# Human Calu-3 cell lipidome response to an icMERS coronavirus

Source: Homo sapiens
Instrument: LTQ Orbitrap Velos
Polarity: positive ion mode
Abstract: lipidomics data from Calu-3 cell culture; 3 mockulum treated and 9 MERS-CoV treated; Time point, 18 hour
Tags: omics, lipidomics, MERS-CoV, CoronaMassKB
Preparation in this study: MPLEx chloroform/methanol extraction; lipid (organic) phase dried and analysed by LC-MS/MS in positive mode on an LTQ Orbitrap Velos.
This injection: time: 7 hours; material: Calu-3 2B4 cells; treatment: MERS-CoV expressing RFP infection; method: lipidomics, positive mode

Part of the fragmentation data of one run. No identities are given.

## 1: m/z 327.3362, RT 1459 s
105.0371 [7]; 133.0776 [8]; 151.0443 [6]; 175.0220 [14]; 183.1868 [7]; 197.1790 [5]; 209.0430 [27]; 213.2311 [8]; 219.2477 [4]; 221.1617 [8]; 233.0470 [11]; 243.1603 [12]; 248.9952 [8]; 250.9522 [100]; 252.0961 [7]; 253.2729 [16]; 267.2669 [14]; 268.2556 [23]; 269.0928 [4]; 271.2815 [15]; 275.2335 [6]; 282.3517 [12]; 283.2082 [6]; 285.1660 [10]; 299.2589 [34]; 309.2708 [69]; 310.2725 [26]; 311.3488 [5]

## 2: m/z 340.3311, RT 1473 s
83.0805 [11]; 111.0513 [11]; 123.1323 [28]; 137.1184 [22]; 171.1818 [12]; 172.1680 [11]; 186.0225 [20]; 209.1655 [20]; 226.1758 [9]; 227.1910 [9]; 239.1784 [11]; 242.2961 [12]; 244.1363 [10]; 250.2174 [8]; 252.3055 [9]; 265.2383 [12]; 266.2282 [13]; 267.3150 [88]; 280.2236 [100]; 281.2964 [15]; 282.1919 [15]; 298.3240 [64]; 299.1077 [9]; 305.2752 [19]; 309.2419 [21]; 323.3550 [38]; 337.0617 [11]; 338.2360 [9]

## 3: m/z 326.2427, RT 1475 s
95.0853 [1]; 97.1005 [1]; 123.1163 [1]; 124.8610 [1]; 162.2042 [1]; 171.0421 [1]; 194.1856 [1]; 267.2699 [1]; 298.3138 [1]; 308.2943 [1]; 326.2423 [100]

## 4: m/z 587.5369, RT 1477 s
282.3491 [24]; 289.2523 [20]; 305.3663 [13]; 306.3102 [100]; 307.1330 [9]; 311.2432 [13]; 341.3379 [31]; 370.1632 [20]; 414.4247 [13]; 434.4025 [13]; 435.2361 [9]; 446.2130 [49]; 447.1476 [47]; 489.3701 [22]; 499.3385 [24]; 525.5204 [15]; 527.1411 [34]; 529.4150 [25]; 530.5072 [11]; 541.6428 [10]; 543.5405 [21]; 545.1271 [15]; 546.1511 [11]; 551.3842 [30]; 552.4540 [11]; 569.5411 [86]; 570.4508 [71]; 571.3870 [15]

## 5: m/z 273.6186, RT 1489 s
110.8905 [12]; 112.9577 [22]; 134.1040 [8]; 138.0761 [12]; 138.9632 [18]; 140.0232 [14]; 160.1099 [10]; 166.0866 [16]; 177.0729 [17]; 181.0224 [19]; 189.0809 [21]; 195.1824 [9]; 197.0071 [27]; 200.9578 [20]; 212.9771 [33]; 214.0877 [33]; 215.1465 [19]; 217.1191 [31]; 227.1743 [30]; 228.2152 [18]; 231.1224 [21]; 232.1819 [13]; 239.2966 [15]; 245.0916 [13]; 255.2981 [100]; 256.1943 [97]; 257.1761 [61]; 257.8091 [20]

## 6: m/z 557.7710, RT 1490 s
277.1904 [10]; 309.2627 [19]; 330.2949 [10]; 353.1893 [11]; 369.2936 [14]; 408.4371 [12]; 411.3857 [29]; 416.8533 [23]; 417.6994 [43]; 418.3745 [10]; 427.2888 [17]; 436.2957 [12]; 460.0978 [33]; 481.4072 [11]; 497.3600 [18]; 498.3646 [15]; 499.3078 [20]; 501.2328 [10]; 512.4136 [16]; 514.4097 [11]; 515.3780 [33]; 521.5338 [19]; 522.5518 [23]; 523.7057 [11]; 539.5394 [95]; 540.5659 [100]; 541.6158 [27]; 548.8842 [20]

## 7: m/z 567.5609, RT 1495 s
267.2840 [4]; 282.2795 [23]; 283.2665 [75]; 284.2516 [100]; 285.2682 [78]; 286.2725 [22]; 507.4374 [4]; 549.4719 [9]

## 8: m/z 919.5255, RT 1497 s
137.1629 [3]; 181.9733 [4]; 223.1128 [4]; 267.3156 [3]; 328.0519 [3]; 360.3494 [4]; 391.7522 [5]; 393.0861 [5]; 470.7244 [3]; 525.1804 [14]; 526.1830 [8]; 581.2418 [85]; 582.2445 [100]; 594.8123 [4]; 611.7276 [4]; 637.3060 [42]; 638.3074 [82]; 664.8527 [4]; 757.7712 [4]; 826.0336 [4]; 843.6983 [3]

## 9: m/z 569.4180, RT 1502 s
215.1717 [24]; 229.9010 [7]; 284.3350 [5]; 288.3143 [100]; 307.1317 [5]; 311.3646 [32]; 381.2605 [7]; 395.3317 [6]; 414.2879 [5]; 423.4993 [6]; 428.2900 [15]; 429.2281 [12]; 439.7486 [5]; 451.4959 [8]; 455.8807 [5]; 481.4908 [12]; 483.4986 [5]; 495.4477 [16]; 497.5250 [8]; 507.4377 [12]; 509.3293 [29]; 510.6059 [9]; 512.4634 [5]; 522.3970 [4]; 527.3401 [7]; 533.4306 [6]; 551.5120 [24]; 552.4586 [24]

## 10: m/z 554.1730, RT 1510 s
272.2855 [3]; 282.3281 [3]; 284.2965 [10]; 535.7877 [7]; 536.4856 [19]; 537.5311 [100]

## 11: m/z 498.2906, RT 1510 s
97.1314 [25]; 128.0375 [24]; 128.9523 [40]; 148.9486 [25]; 217.0171 [83]; 281.8732 [24]; 298.7774 [25]; 321.2433 [30]; 325.7462 [26]; 338.0365 [38]; 340.7982 [28]; 365.0256 [47]; 366.0213 [100]

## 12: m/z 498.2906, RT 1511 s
211.1243 [3]; 216.9650 [100]; 266.1310 [3]; 270.2816 [3]; 304.3300 [6]; 328.1854 [3]; 349.3647 [3]; 357.9446 [4]; 366.3001 [5]; 383.1496 [5]; 399.3139 [5]; 409.3517 [4]; 413.2174 [7]; 438.3587 [5]; 439.3345 [8]; 440.1521 [5]; 452.4031 [5]; 462.2002 [3]; 464.3071 [4]; 467.0093 [5]; 473.1796 [8]; 480.4226 [41]; 481.5051 [19]; 482.4857 [4]

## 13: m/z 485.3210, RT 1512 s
177.0563 [18]; 195.0677 [11]; 207.0223 [22]; 253.1093 [14]; 257.1145 [10]; 263.1595 [11]; 285.2073 [12]; 301.2009 [19]; 311.2180 [24]; 329.2513 [32]; 330.1897 [11]; 345.2204 [43]; 353.2621 [10]; 375.2502 [11]; 401.3452 [12]; 422.0787 [25]; 424.0038 [20]; 425.2493 [36]; 426.2397 [14]; 429.2845 [19]; 440.3417 [21]; 467.5040 [100]; 468.4269 [59]; 469.2347 [35]

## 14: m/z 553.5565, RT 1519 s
270.2875 [25]; 271.2890 [56]; 272.2890 [26]; 282.2791 [54]; 283.2895 [100]; 284.3152 [59]; 535.5400 [4]; 536.5381 [3]

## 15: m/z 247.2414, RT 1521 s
81.0367 [17]; 83.0651 [4]; 95.0399 [20]; 97.1128 [4]; 107.0529 [8]; 109.0459 [18]; 121.0627 [40]; 123.0494 [19]; 135.0620 [95]; 137.0646 [17]; 149.1079 [100]; 151.1167 [23]; 163.1197 [77]; 165.0919 [31]; 177.1497 [63]; 191.1223 [46]; 205.2249 [21]; 219.1878 [11]

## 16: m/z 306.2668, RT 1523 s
134.9811 [4]; 149.1371 [3]; 166.1682 [4]; 176.0948 [5]; 177.1481 [4]; 191.0444 [5]; 205.2526 [5]; 210.2510 [3]; 271.2265 [36]; 288.2187 [21]; 289.2115 [100]

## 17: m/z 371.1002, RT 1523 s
116.9678 [6]; 149.0448 [5]; 195.0358 [28]; 266.9987 [60]; 268.9767 [4]; 281.0517 [10]; 285.0094 [100]; 299.0612 [7]; 339.0384 [3]; 355.0697 [78]

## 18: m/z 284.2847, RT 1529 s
247.2112 [6]; 248.2127 [5]; 249.1948 [51]; 266.2589 [10]; 267.2107 [100]

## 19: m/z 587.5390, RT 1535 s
207.0418 [12]; 306.2541 [49]; 311.2431 [12]; 312.3441 [11]; 324.9722 [18]; 350.3665 [19]; 379.3192 [14]; 392.4357 [16]; 400.7102 [16]; 440.4114 [16]; 481.4857 [12]; 489.3947 [47]; 490.3759 [15]; 502.1773 [16]; 503.1146 [22]; 508.3370 [11]; 513.2492 [14]; 524.3971 [19]; 527.3257 [32]; 528.6150 [17]; 530.4651 [16]; 531.3326 [91]; 532.3886 [55]; 540.9088 [20]; 543.1519 [21]; 552.5620 [15]; 569.4710 [100]; 570.4973 [94]

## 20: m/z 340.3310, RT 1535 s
95.0853 [34]; 109.1002 [27]; 128.9532 [100]; 129.0136 [19]; 149.0990 [20]; 172.0059 [22]; 234.9174 [27]; 281.2802 [24]; 295.2971 [32]; 322.3102 [44]; 331.0937 [19]

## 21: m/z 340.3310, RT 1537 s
95.0815 [5]; 139.0184 [4]; 171.9339 [5]; 181.1045 [5]; 186.0088 [5]; 213.1393 [4]; 224.2552 [4]; 228.0848 [6]; 237.1493 [4]; 248.2196 [6]; 251.0092 [5]; 253.1175 [5]; 265.3137 [5]; 266.2295 [21]; 267.2522 [4]; 269.2175 [75]; 270.0922 [5]; 280.2440 [12]; 281.2459 [8]; 287.3531 [10]; 295.3187 [7]; 305.3178 [6]; 309.2893 [4]; 310.3760 [7]; 312.2734 [14]; 322.2501 [100]; 323.2101 [55]; 324.2507 [4]

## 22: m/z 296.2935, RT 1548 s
114.0606 [6]; 128.0129 [13]; 142.0404 [14]; 156.1560 [11]; 163.1439 [3]; 170.1120 [11]; 177.1146 [3]; 184.1100 [14]; 198.1672 [13]; 212.1525 [12]; 226.1973 [17]; 240.2325 [13]; 243.2289 [5]; 247.2108 [34]; 261.2126 [12]; 265.2448 [36]; 278.2270 [17]; 279.2159 [100]

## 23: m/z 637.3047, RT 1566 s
393.0850 [6]; 525.1791 [25]; 581.2416 [100]; 637.3040 [25]

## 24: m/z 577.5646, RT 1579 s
184.0274 [3]; 261.1343 [7]; 265.2402 [9]; 270.2817 [12]; 273.2893 [8]; 282.2548 [79]; 291.2288 [17]; 296.2489 [77]; 308.2471 [100]; 378.1960 [4]; 384.0611 [4]; 392.3501 [5]; 453.2556 [5]; 457.4111 [6]; 472.3301 [4]; 493.2346 [4]; 504.6849 [6]; 515.1393 [6]; 517.4274 [8]; 518.3392 [8]; 519.3486 [7]; 522.1940 [4]; 536.3873 [3]; 542.4607 [5]; 559.4694 [42]; 560.5718 [22]; 561.4553 [5]; 569.1010 [25]

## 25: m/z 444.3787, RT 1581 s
151.1118 [8]; 176.9881 [16]; 193.1451 [7]; 257.2518 [8]; 307.2611 [14]; 311.3596 [12]; 315.2259 [8]; 326.3277 [11]; 327.3720 [36]; 339.3220 [21]; 359.1223 [24]; 360.1877 [24]; 371.3341 [27]; 381.2949 [30]; 384.2880 [45]; 387.2740 [21]; 389.2837 [9]; 399.3721 [41]; 400.2018 [21]; 401.2507 [17]; 402.2573 [7]; 415.3526 [15]; 416.4252 [12]; 426.3934 [76]; 427.3578 [95]; 429.1551 [100]; 436.4013 [21]; 438.3623 [17]

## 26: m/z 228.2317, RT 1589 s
97.0589 [3]; 175.1033 [36]; 193.1314 [90]; 210.1901 [19]; 211.1549 [100]

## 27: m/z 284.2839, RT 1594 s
247.2498 [5]; 248.2251 [6]; 249.2467 [48]; 266.2657 [16]; 267.2500 [100]

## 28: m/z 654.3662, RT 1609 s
316.2594 [5]; 485.5024 [3]; 510.4581 [8]; 511.4463 [21]; 522.5946 [3]; 532.3626 [6]; 564.6805 [5]; 569.5185 [12]; 570.4191 [9]; 591.7300 [4]; 592.5721 [3]; 593.4033 [11]; 594.2610 [5]; 596.4387 [11]; 609.6946 [4]; 611.5989 [8]; 616.5048 [3]; 636.6002 [22]; 637.5402 [100]; 645.8728 [8]

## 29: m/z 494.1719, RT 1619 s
246.0246 [4]; 292.1903 [3]; 320.1617 [4]; 340.4062 [4]; 346.3180 [5]; 358.0989 [4]; 412.1164 [8]; 416.2256 [7]; 422.3737 [10]; 430.3619 [3]; 431.5149 [8]; 432.5255 [15]; 434.2744 [13]; 435.9263 [8]; 437.3563 [6]; 440.4335 [7]; 444.1343 [7]; 448.3777 [11]; 449.4895 [9]; 452.3153 [8]; 453.1898 [14]; 458.3852 [12]; 475.4999 [37]; 476.3746 [100]; 477.3333 [11]

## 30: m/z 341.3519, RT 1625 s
90.9319 [9]; 114.9169 [8]; 128.9533 [100]; 133.8754 [9]; 226.7952 [9]; 234.9179 [35]; 271.2753 [11]; 307.9947 [9]; 324.9856 [48]; 325.9871 [22]
